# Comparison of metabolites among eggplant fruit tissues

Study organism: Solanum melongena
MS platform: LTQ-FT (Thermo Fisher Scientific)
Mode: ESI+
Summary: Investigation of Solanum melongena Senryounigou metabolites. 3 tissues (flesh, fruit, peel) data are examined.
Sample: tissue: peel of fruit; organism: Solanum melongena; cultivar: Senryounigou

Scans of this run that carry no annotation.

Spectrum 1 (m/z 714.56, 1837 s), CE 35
534.39;160 573.54;44 696.36;1000

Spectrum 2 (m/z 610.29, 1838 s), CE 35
195.07;157 236.25;104 365.26;166 366.32;56 368.24;123 396.42;46 397.31;947 398.29;222 436.24;129 448.29;1000 449.25;260 450.30;54 577.31;249 578.30;83

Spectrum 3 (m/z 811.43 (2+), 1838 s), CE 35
665.84;77 666.57;80 680.09;547 681.04;139 722.71;141 736.63;1000 737.59;222 787.94;74 788.65;90 793.59;61 1065.57;78 1164.57;178 1165.57;93 1221.63;66

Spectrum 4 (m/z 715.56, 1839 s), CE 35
534.40;176 535.59;58 551.98;51 696.39;1000 697.40;440

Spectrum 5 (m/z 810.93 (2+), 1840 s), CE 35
666.09;239 680.06;671 681.02;77 722.47;124 723.21;93 736.61;1000 737.59;208 788.17;205 789.05;54 793.52;129 1065.66;88 1164.63;172 1165.61;149 1221.61;74

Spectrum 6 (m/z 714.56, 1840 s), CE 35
534.47;178 696.34;1000 697.50;45

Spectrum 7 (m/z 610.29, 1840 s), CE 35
195.23;165 236.16;80 365.29;112 366.36;44 368.38;110 397.25;948 398.31;223 436.26;108 448.31;1000 449.31;218 450.37;44 577.35;225 578.44;74 592.41;31

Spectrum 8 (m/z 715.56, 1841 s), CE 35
534.44;178 535.39;61 552.14;64 696.37;1000 697.43;443

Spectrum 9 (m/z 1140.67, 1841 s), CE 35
1010.49;46 1011.58;33 1053.71;31 1081.63;1000 1082.71;494 1083.64;250 1084.66;61 1111.78;32 1121.62;396 1122.67;191 1123.76;92

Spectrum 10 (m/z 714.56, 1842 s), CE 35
534.49;157 552.03;30 696.39;1000 697.47;40

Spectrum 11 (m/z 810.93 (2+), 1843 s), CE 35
666.14;275 680.12;1000 681.04;148 722.37;128 723.16;112 736.40;923 737.07;847 788.18;332 793.16;121 1065.61;134 1164.59;394 1165.62;169 1221.57;159 1222.62;97

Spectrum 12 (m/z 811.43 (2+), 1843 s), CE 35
666.14;147 680.11;507 680.92;99 722.70;136 736.66;1000 737.59;206 788.10;148 793.63;48 1065.54;84 1066.53;52 1164.61;194 1165.64;98 1221.62;73 1222.64;44

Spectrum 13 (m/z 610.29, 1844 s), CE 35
195.14;172 236.18;91 365.25;118 368.40;117 395.36;46 396.41;56 397.28;934 398.32;251 399.41;44 436.29;134 448.28;1000 449.30;246 577.35;248 578.36;92

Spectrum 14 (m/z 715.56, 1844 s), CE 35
534.41;146 535.46;60 552.25;35 696.34;1000 697.40;384

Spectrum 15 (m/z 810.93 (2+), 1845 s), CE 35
666.15;179 680.14;680 681.16;124 722.62;146 736.63;1000 737.64;226 788.13;130 793.16;68 1065.49;91 1066.51;53 1164.57;201 1165.58;108 1221.68;126 1222.66;53

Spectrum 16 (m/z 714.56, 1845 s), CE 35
534.39;135 573.48;38 696.40;1000 697.42;55

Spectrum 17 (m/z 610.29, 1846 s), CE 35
195.18;137 236.26;79 365.27;108 366.27;42 368.19;133 396.42;57 397.28;870 398.36;246 436.21;150 448.29;1000 449.29;222 450.21;43 577.38;233 578.31;94

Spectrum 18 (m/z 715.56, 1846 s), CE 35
534.44;162 535.39;50 552.10;50 696.39;1000 697.45;386

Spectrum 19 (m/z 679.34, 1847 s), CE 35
271.07;151 273.15;78 283.27;98 409.29;69 418.73;73 419.45;121 437.29;621 451.29;201 455.25;356 469.22;649 487.14;1000 611.32;91 647.23;812 661.17;90

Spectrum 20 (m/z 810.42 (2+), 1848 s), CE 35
665.86;203 680.09;900 681.08;250 722.48;133 723.16;152 736.36;917 737.11;1000 787.88;142 788.57;173 793.55;146 1065.51;155 1164.60;303 1165.60;153 1221.64;176

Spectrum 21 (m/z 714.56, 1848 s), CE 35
534.43;145 696.36;1000 697.47;35

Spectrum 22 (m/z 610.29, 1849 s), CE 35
195.08;144 236.29;80 365.21;135 368.16;122 396.36;59 397.31;944 398.30;210 399.28;43 436.24;134 448.29;1000 449.23;227 450.34;62 577.31;218 578.38;102

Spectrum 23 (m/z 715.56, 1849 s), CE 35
534.43;165 535.42;51 552.13;41 696.37;1000 697.40;397

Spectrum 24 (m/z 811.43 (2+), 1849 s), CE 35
665.84;143 680.12;1000 681.06;133 722.74;279 728.05;117 736.38;943 737.10;987 787.89;152 788.60;185 793.18;138 1065.50;113 1164.57;280 1165.59;197 1221.63;118

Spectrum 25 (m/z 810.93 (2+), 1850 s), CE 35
666.14;164 680.14;623 680.98;161 722.63;138 736.66;1000 737.49;167 788.19;149 793.80;92 1065.51;107 1066.55;75 1164.64;195 1165.67;110 1221.67;107 1222.63;85

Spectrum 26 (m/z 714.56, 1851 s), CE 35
516.51;34 534.38;204 696.39;1000 697.43;30

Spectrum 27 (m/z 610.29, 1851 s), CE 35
195.14;146 236.21;100 365.21;159 366.24;38 368.26;134 397.22;1000 398.36;221 399.35;52 436.22;129 448.32;843 449.31;217 450.36;41 577.39;171 578.39;89

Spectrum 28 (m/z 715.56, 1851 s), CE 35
534.40;188 535.45;72 696.40;1000 697.42;354

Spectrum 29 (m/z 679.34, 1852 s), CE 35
273.25;79 301.18;63 409.25;89 419.16;82 437.27;493 451.42;162 455.09;151 469.24;503 487.11;1000 505.20;55 631.11;53 643.51;52 647.34;628 661.39;109

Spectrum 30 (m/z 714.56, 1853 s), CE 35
516.52;31 534.41;182 573.58;32 696.34;1000
